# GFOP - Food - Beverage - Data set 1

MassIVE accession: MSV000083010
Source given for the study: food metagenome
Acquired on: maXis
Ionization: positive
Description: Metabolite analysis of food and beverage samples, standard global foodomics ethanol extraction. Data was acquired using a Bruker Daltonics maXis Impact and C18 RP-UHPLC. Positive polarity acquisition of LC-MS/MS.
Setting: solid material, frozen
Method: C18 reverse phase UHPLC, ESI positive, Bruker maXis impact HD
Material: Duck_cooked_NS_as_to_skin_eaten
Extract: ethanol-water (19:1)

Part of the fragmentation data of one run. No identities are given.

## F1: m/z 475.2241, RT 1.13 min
ABUNDANT [>25%]: 144.081 | LESS ABUNDANT [5-25%]: 145.083, 161.108, 345.136

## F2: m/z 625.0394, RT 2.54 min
ABUNDANT [>25%]: 622.028 | LESS ABUNDANT [5-25%]: 623.032, 540.006 | LOW ABUNDANCE [<5%]: 477.990, 558.016, 475.993, 393.970, 455.987, 415.972, 413.975, 541.010

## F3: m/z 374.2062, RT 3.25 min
ABUNDANT [>25%]: 243.087 | LESS ABUNDANT [5-25%]: 172.089, 216.078, 244.090, 200.080, 235.122 | LOW ABUNDANCE [<5%]: 110.069, 129.098

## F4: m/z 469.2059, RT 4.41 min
ABUNDANT [>25%]: 469.204 | LESS ABUNDANT [5-25%]: 335.094, 129.104

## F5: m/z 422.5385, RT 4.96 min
ABUNDANT [>25%]: 151.076, 181.086 | LESS ABUNDANT [5-25%]: 166.063, 130.999, 149.014, 177.091, 370.180, 207.099, 167.070, 165.091, 152.078, 190.097, 191.106, 181.041 | LOW ABUNDANCE [<5%]: 203.106, 354.182, 182.086, 217.119, 189.093, 135.044

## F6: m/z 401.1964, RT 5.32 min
ABUNDANT [>25%]: 181.086 | LESS ABUNDANT [5-25%]: 151.075, 182.090, 148.055, 167.073 | LOW ABUNDANCE [<5%]: 137.056, 177.095

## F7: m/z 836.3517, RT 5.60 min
ABUNDANT [>25%]: 294.110 | LESS ABUNDANT [5-25%]: 295.114, 312.122 | LOW ABUNDANCE [<5%]: 296.116, 313.125, 565.229

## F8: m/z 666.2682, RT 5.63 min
ABUNDANT [>25%]: 294.112, 622.032 | LESS ABUNDANT [5-25%]: 295.113, 623.031, 395.143 | LOW ABUNDANCE [<5%]: 396.155

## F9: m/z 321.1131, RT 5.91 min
ABUNDANT [>25%]: 201.055, 135.044, 274.145 | LESS ABUNDANT [5-25%]: 149.060, 173.059, 161.059, 143.049, 165.056, 202.058, 171.045, 145.066, 131.046, 275.148, 136.047, 233.099, 306.077, 137.050, 150.062 | LOW ABUNDANCE [<5%]: 263.105, 166.059, 175.074, 276.156

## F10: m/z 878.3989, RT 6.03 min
ABUNDANT [>25%]: 308.127 | LESS ABUNDANT [5-25%]: 309.130, 326.137, 456.691 | LOW ABUNDANCE [<5%]: 457.193, 593.263, 327.140, 590.254, 590.755, 310.132, 447.687, 594.266, 457.695, 591.257, 448.189

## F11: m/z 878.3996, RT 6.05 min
ABUNDANT [>25%]: 308.127 | LESS ABUNDANT [5-25%]: 309.130, 326.137 | LOW ABUNDANCE [<5%]: 593.262, 327.140, 456.692, 310.132, 457.193, 594.266, 447.687

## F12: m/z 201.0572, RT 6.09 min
ABUNDANT [>25%]: 115.054, 143.049 | LESS ABUNDANT [5-25%]: 201.055, 171.045, 116.058 | LOW ABUNDANCE [<5%]: 159.045, 145.064, 144.051, 137.034, 173.059, 135.042, 155.059, 128.062, 176.069, 131.046

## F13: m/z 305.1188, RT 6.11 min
ABUNDANT [>25%]: 201.056, 185.057, 247.029, 213.055, 235.030, 253.038, 183.044, 265.040, 155.052, 115.054, 171.047, 173.056, 221.010, 151.103, 219.030, 286.152

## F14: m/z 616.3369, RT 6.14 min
ABUNDANT [>25%]: 286.144 | LESS ABUNDANT [5-25%]: 287.146, 540.006, 475.998, 558.012, 477.986 | LOW ABUNDANCE [<5%]: 201.055, 455.982, 393.967, 353.955, 286.097, 320.129, 288.153, 289.942, 415.965, 117.094, 413.976, 329.958, 371.964, 331.957

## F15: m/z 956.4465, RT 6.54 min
ABUNDANT [>25%]: 334.142 | LESS ABUNDANT [5-25%]: 335.145, 352.153 | LOW ABUNDANCE [<5%]: 353.156, 336.151, 645.294, 646.299

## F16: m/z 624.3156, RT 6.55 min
ABUNDANT [>25%]: 622.029, 312.160 | LESS ABUNDANT [5-25%]: 227.071, 540.006, 313.163 | LOW ABUNDANCE [<5%]: 112.076, 477.989, 558.018, 228.074, 199.076, 475.995, 169.065, 393.971, 413.977, 455.988, 541.008, 197.061, 415.972

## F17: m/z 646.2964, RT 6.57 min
ABUNDANT [>25%]: 334.142 | LESS ABUNDANT [5-25%]: 337.106, 335.145 | LOW ABUNDANCE [<5%]: 352.152, 336.152, 338.106

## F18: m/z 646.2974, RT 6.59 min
ABUNDANT [>25%]: 334.142 | LESS ABUNDANT [5-25%]: 335.145, 337.105, 352.154 | LOW ABUNDANCE [<5%]: 338.108, 336.150, 643.288, 353.158

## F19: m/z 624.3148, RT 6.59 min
ABUNDANT [>25%]: 622.029, 312.160 | LESS ABUNDANT [5-25%]: 227.071, 540.006, 313.163 | LOW ABUNDANCE [<5%]: 112.076, 477.990, 558.016, 228.074, 393.972, 475.994, 199.076, 169.065, 455.989, 413.975, 415.974, 541.008, 197.060

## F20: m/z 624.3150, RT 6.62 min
ABUNDANT [>25%]: 622.029, 312.160 | LESS ABUNDANT [5-25%]: 227.071, 540.006, 112.076, 313.163 | LOW ABUNDANCE [<5%]: 477.989, 558.018, 228.074, 361.275, 169.065, 475.995, 199.076, 164.107, 393.971, 455.987, 415.970, 197.060, 413.978

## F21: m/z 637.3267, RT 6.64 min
ABUNDANT [>25%]: 326.174, 312.160, 227.071, 327.180 | LESS ABUNDANT [5-25%]: 112.075, 165.114, 337.275, 313.164, 361.269, 161.061, 556.306, 328.182, 190.123, 184.071, 188.092 | LOW ABUNDANCE [<5%]: 197.060, 199.070

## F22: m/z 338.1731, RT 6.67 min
ABUNDANT [>25%]: 338.174 | LESS ABUNDANT [5-25%]: 167.019

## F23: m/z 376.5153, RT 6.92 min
ABUNDANT [>25%]: 135.044, 330.207 | LESS ABUNDANT [5-25%]: 331.209, 208.170, 136.048, 98.061 | LOW ABUNDANCE [<5%]: 332.204, 177.089, 149.014, 182.166

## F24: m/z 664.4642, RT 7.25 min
ABUNDANT [>25%]: 622.030 | LESS ABUNDANT [5-25%]: 365.137, 277.214, 623.032, 355.213, 343.222 | LOW ABUNDANCE [<5%]: 366.141, 540.012, 165.094

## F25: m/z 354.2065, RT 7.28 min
ABUNDANT [>25%]: 135.044, 354.208 | LESS ABUNDANT [5-25%]: 98.060, 131.050, 161.059, 136.046 | LOW ABUNDANCE [<5%]: 152.110, 255.137, 187.076, 145.066, 206.154, 175.075, 185.094, 173.062, 225.128, 126.093, 103.056, 149.052, 165.119, 159.043, 137.044, 129.070

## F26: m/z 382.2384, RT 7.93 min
ABUNDANT [>25%]: 382.238, 135.044 | LESS ABUNDANT [5-25%]: 131.048, 161.058, 98.059, 283.170, 124.078, 187.076 | LOW ABUNDANCE [<5%]: 84.078, 133.065, 136.048, 311.166, 145.065, 103.053, 178.122, 201.088, 175.078, 173.055, 171.077

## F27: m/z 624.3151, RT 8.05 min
ABUNDANT [>25%]: 622.029 | LESS ABUNDANT [5-25%]: 540.006 | LOW ABUNDANCE [<5%]: 477.990, 558.016, 475.994, 393.970, 251.176, 455.988, 166.087, 413.977, 415.974, 541.007

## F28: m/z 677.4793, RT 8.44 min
ABUNDANT [>25%]: 184.074, 677.481 | LESS ABUNDANT [5-25%]: 185.079 | LOW ABUNDANCE [<5%]: 365.145, 86.098, 337.102

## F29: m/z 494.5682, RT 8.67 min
ABUNDANT [>25%]: 494.567 | LOW ABUNDANCE [<5%]: 242.281, 492.553

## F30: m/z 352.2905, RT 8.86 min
ABUNDANT [>25%]: 184.073, 264.269 | LESS ABUNDANT [5-25%]: 125.000, 265.273, 185.075, 86.096 | LOW ABUNDANCE [<5%]: 82.065, 256.261, 104.108, 98.987, 143.007, 95.085

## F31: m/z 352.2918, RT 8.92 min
ABUNDANT [>25%]: 184.074, 264.269 | LESS ABUNDANT [5-25%]: 265.272, 125.000, 86.098 | LOW ABUNDANCE [<5%]: 185.077, 256.262, 98.985, 266.273, 82.066

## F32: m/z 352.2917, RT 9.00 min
ABUNDANT [>25%]: 184.073, 264.269 | LESS ABUNDANT [5-25%]: 125.000, 265.273, 86.097, 185.076 | LOW ABUNDANCE [<5%]: 256.264, 266.279, 257.265

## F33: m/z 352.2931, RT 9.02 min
ABUNDANT [>25%]: 184.073, 264.269 | LESS ABUNDANT [5-25%]: 125.000, 265.271, 86.097 | LOW ABUNDANCE [<5%]: 185.076, 256.264, 82.067, 266.274, 107.085, 81.072

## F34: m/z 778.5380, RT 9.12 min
ABUNDANT [>25%]: 184.074 | LESS ABUNDANT [5-25%]: 778.536, 146.981, 595.471, 719.461, 637.518, 573.490, 596.469, 720.468, 638.525 | LOW ABUNDANCE [<5%]: 185.077, 597.479, 721.476, 575.502, 574.492, 385.276, 86.097, 722.478, 386.279, 639.531, 465.234, 598.481

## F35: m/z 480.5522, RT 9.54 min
ABUNDANT [>25%]: 480.551 | LESS ABUNDANT [5-25%]: 478.534 | LOW ABUNDANCE [<5%]: 478.330

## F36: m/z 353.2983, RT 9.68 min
ABUNDANT [>25%]: 184.073, 264.272 | LESS ABUNDANT [5-25%]: 125.001, 185.076, 265.274, 113.054

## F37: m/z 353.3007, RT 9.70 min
ABUNDANT [>25%]: 184.073 | LESS ABUNDANT [5-25%]: 264.271, 125.001, 86.096 | LOW ABUNDANCE [<5%]: 185.078, 344.296

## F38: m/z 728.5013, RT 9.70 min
ABUNDANT [>25%]: 184.074 | LESS ABUNDANT [5-25%]: 728.500, 668.499, 185.077 | LOW ABUNDANCE [<5%]: 575.501, 544.506, 591.539, 362.279, 124.999, 146.981, 666.492, 339.288, 542.495, 466.538, 725.533, 543.494, 340.297, 361.271, 175.134, 669.498, 411.344, 86.097

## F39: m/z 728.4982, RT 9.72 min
ABUNDANT [>25%]: 184.074, 728.496 | LESS ABUNDANT [5-25%]: 668.497, 185.076 | LOW ABUNDANCE [<5%]: 575.507, 339.290, 544.509, 725.555, 576.514, 542.495, 669.498, 117.092, 589.513, 411.348, 726.513, 362.277, 447.296, 666.476, 591.529, 577.517, 99.082, 361.283

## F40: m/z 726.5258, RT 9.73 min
ABUNDANT [>25%]: 184.074 | LESS ABUNDANT [5-25%]: 361.273, 544.507, 668.501, 339.288, 542.489, 575.500, 666.489, 466.532, 185.076 | LOW ABUNDANCE [<5%]: 117.090, 669.502, 146.979, 447.287, 545.502, 467.534, 724.526, 724.608, 577.523, 583.510, 667.492, 95.087

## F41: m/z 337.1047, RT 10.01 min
ABUNDANT [>25%]: 88.076, 337.108

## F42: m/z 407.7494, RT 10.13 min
ABUNDANT [>25%]: 184.073, 163.016, 125.000, 189.006, 157.016, 203.019, 225.040, 199.031, 169.015, 258.006, 86.098, 201.004, 102.091, 174.993 | LESS ABUNDANT [5-25%]: 142.998, 167.036, 191.002, 171.010, 183.046, 185.012, 130.997, 171.030

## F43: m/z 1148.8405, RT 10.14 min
ABUNDANT [>25%]: 184.074, 780.551, 758.570, 781.556 | LESS ABUNDANT [5-25%]: 759.574, 721.479, 597.485, 782.558, 146.981, 722.480, 760.572, 185.078 | LOW ABUNDANCE [<5%]: 575.503, 598.485, 723.487, 783.564, 186.077, 772.594, 761.581, 86.096, 198.090, 754.532

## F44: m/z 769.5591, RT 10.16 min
ABUNDANT [>25%]: 184.074, 627.535 | LESS ABUNDANT [5-25%]: 628.538, 758.567, 721.477, 597.486, 146.981, 629.545 | LOW ABUNDANCE [<5%]: 759.576, 185.078, 575.502, 722.481, 598.487, 124.999, 86.097, 625.514, 626.524, 239.238, 576.512, 630.551, 358.312, 313.273

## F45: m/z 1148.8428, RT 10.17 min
ABUNDANT [>25%]: 184.074, 780.551, 758.570, 781.553 | LESS ABUNDANT [5-25%]: 759.573, 721.478, 597.484, 782.558, 146.981, 722.480, 760.574, 185.077 | LOW ABUNDANCE [<5%]: 575.505, 598.488, 198.090, 723.481, 783.557, 86.097, 186.079, 772.593, 125.001

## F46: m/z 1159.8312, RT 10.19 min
ABUNDANT [>25%]: 780.552, 781.554, 184.073 | LESS ABUNDANT [5-25%]: 721.477, 782.559, 758.570, 597.491, 722.483, 146.981, 759.572, 598.492, 575.502, 804.550 | LOW ABUNDANCE [<5%]: 783.566, 502.335, 723.492, 86.097, 478.332, 185.074, 805.559, 760.575, 772.579

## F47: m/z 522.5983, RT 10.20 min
ABUNDANT [>25%]: 522.599 | LESS ABUNDANT [5-25%]: 520.583 | LOW ABUNDANCE [<5%]: 184.070, 381.327, 270.318

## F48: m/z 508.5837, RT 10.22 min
ABUNDANT [>25%]: 508.583 | LESS ABUNDANT [5-25%]: 506.566

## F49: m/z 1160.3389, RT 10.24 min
ABUNDANT [>25%]: 780.553, 781.555, 184.074, 721.479 | LESS ABUNDANT [5-25%]: 782.558, 597.485, 722.480, 146.983, 758.567, 575.506 | LOW ABUNDANCE [<5%]: 804.549, 783.564, 502.331, 598.490, 759.578, 198.088, 723.485, 576.511, 805.552, 760.574, 185.074, 772.580

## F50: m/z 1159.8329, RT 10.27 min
ABUNDANT [>25%]: 780.551, 781.554, 721.477 | LESS ABUNDANT [5-25%]: 184.073, 782.560, 597.488, 722.482, 146.981, 758.570, 575.503 | LOW ABUNDANCE [<5%]: 759.573, 598.485, 783.557, 804.545, 185.079, 502.330, 806.561, 772.578, 805.571, 86.099, 576.503, 599.499

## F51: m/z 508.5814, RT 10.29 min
ABUNDANT [>25%]: 508.582 | LESS ABUNDANT [5-25%]: 506.569

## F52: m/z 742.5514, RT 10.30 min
ABUNDANT [>25%]: 184.074, 601.521 | LESS ABUNDANT [5-25%]: 603.533, 602.527, 185.078 | LOW ABUNDANCE [<5%]: 604.536, 599.505, 306.285, 308.291, 265.252, 313.272, 600.512, 175.129

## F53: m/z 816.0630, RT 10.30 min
ABUNDANT [>25%]: 184.074, 816.059 | LESS ABUNDANT [5-25%]: 814.549, 679.569, 117.091, 758.567, 632.638, 185.076, 627.523 | LOW ABUNDANCE [<5%]: 737.498, 621.423, 812.513, 679.465, 505.333, 244.167, 673.523, 629.547, 447.288, 157.116, 651.527, 186.123, 563.389

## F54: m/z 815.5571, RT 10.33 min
ABUNDANT [>25%]: 815.558, 184.073 | LESS ABUNDANT [5-25%]: 627.531, 813.527, 185.078, 812.522, 186.124, 679.458, 621.420 | LOW ABUNDANCE [<5%]: 812.599, 99.081, 628.540, 389.249, 157.102, 264.270, 175.132, 447.295, 679.569, 680.460, 341.308, 758.577, 505.330

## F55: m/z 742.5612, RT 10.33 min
ABUNDANT [>25%]: 184.074 | LESS ABUNDANT [5-25%]: 601.521, 603.535, 602.524, 742.568 | LOW ABUNDANCE [<5%]: 604.537, 185.078, 306.291, 600.511, 502.329, 599.498

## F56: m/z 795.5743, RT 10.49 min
ABUNDANT [>25%]: 653.548, 184.074, 654.554 | LESS ABUNDANT [5-25%]: 651.529, 655.557, 737.452, 652.536, 792.545, 650.524, 164.006, 341.308, 162.956, 749.498 | LOW ABUNDANCE [<5%]: 627.532, 185.079, 738.456, 629.549, 131.087, 267.269, 109.101, 628.532, 95.087

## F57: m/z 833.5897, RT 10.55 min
ABUNDANT [>25%]: 184.074 | LESS ABUNDANT [5-25%]: 117.092, 175.132, 447.292, 389.255, 563.377, 505.337, 621.421, 575.508, 157.104, 185.079, 622.424, 830.569, 115.077, 262.052, 146.984, 737.500, 186.122, 233.176, 795.544, 647.499, 774.509

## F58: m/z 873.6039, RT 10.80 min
ABUNDANT [>25%]: 873.602 | LOW ABUNDANCE [<5%]: 679.470, 215.149, 563.374, 447.294, 621.420, 505.333, 389.258, 186.127

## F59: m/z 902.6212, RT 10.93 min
ABUNDANT [>25%]: 902.622 | LESS ABUNDANT [5-25%]: 737.504, 505.336 | LOW ABUNDANCE [<5%]: 679.458, 117.092, 621.411, 563.380, 389.251, 175.136, 244.166, 447.288, 186.125, 680.467, 157.123, 795.538, 900.628, 899.758, 157.106, 331.214, 853.576, 100.085, 305.984

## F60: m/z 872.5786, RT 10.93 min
ABUNDANT [>25%]: 872.576 | LESS ABUNDANT [5-25%]: 475.286, 649.407, 417.244, 591.375, 87.045, 533.326, 870.097 | LOW ABUNDANCE [<5%]: 707.457, 765.494, 823.547, 203.132, 870.610, 806.570, 575.505, 184.072
